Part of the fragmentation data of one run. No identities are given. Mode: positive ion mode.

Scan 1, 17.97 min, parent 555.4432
strong (>30%): 215.102 250.991 405.112 423.123 423.456 467.202 493.218 511.255 512.227 530.578 537.317
medium (5-30%): 399.178 449.301 513.324

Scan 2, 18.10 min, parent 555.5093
strong (>30%): 405.185 511.211
medium (5-30%): 199.115 272.178 361.165 423.227 467.234 477.323 493.254 512.283 518.085 536.617 537.310 539.867

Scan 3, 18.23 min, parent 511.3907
strong (>30%): 327.195 377.283 418.294 420.293 421.113 449.214 467.142 491.408 495.268
medium (5-30%): 429.282 454.484 468.186 501.257 507.670

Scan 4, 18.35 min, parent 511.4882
strong (>30%): 467.201 468.175 497.834 509.520
medium (5-30%): 367.370 399.210 405.210 446.987 450.192 489.536 491.033 493.203 496.993 502.898

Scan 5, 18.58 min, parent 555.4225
strong (>30%): 465.063 493.165 494.461 511.197 535.573
medium (5-30%): 305.226 362.785 449.296 455.168 467.183 488.459 492.181 512.323 536.885

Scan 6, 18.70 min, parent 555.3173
strong (>30%): 493.204 511.181 511.332
medium (5-30%): 259.022 326.960 433.008 449.185 466.668 467.257 468.711 509.230 512.202 522.898 525.536

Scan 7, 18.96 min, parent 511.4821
strong (>30%): 467.134
medium (5-30%): 317.136 379.213 449.008 449.258 465.900 468.175 473.182 481.274 491.252 492.565 493.006 493.396 494.436

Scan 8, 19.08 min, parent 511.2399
strong (>30%): 403.836 404.489 420.212 438.150 447.710 466.758 467.244 490.530 496.841 502.180 504.210 506.444 506.928 508.034

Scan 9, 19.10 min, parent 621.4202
strong (>30%): 176.993 215.092 215.928 277.023 283.169 363.022 383.066 426.804 527.116 533.175 538.307 546.350 574.023 604.147

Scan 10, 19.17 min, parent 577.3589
strong (>30%): 177.034 188.210 189.070 221.116 283.190 327.136 427.194 445.272 458.241 471.068 489.251 514.653 515.124 533.222

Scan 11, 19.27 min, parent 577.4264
strong (>30%): 177.088 215.067 339.105 383.117 427.165 489.043 489.307
medium (5-30%): 170.990 283.089 401.181 415.272 502.567 514.803 535.053

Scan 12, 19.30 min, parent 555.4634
strong (>30%): 312.210 423.097 467.242 493.130 496.305 511.202 512.185 521.054 525.651 526.678 527.459 533.554 535.198 542.720

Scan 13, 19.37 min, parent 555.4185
strong (>30%): 494.660 500.241 509.738 511.161 515.899 531.522 538.445 547.772
medium (5-30%): 214.959 261.178 346.991 369.303 530.428 536.487

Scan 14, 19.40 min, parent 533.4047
strong (>30%): 177.090 189.042 215.072 221.107 239.079 295.136 339.047 383.141 445.221 489.243 490.267
medium (5-30%): 186.971 195.079 401.191

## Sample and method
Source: Fungi
MS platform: amaZon X
Study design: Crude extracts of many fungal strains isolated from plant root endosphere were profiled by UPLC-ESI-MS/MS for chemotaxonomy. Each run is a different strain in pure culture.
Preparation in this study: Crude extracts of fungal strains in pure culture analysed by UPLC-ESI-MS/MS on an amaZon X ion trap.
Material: crude extract of pure fungal culture
Method: UPLC-ESI-MS/MS, amaZon X
Setting: root endosphere isolate
Study: Metabolomics-based chemotaxonomy of root endophytic fungi - UPLC-ESI-MS/MS dataset
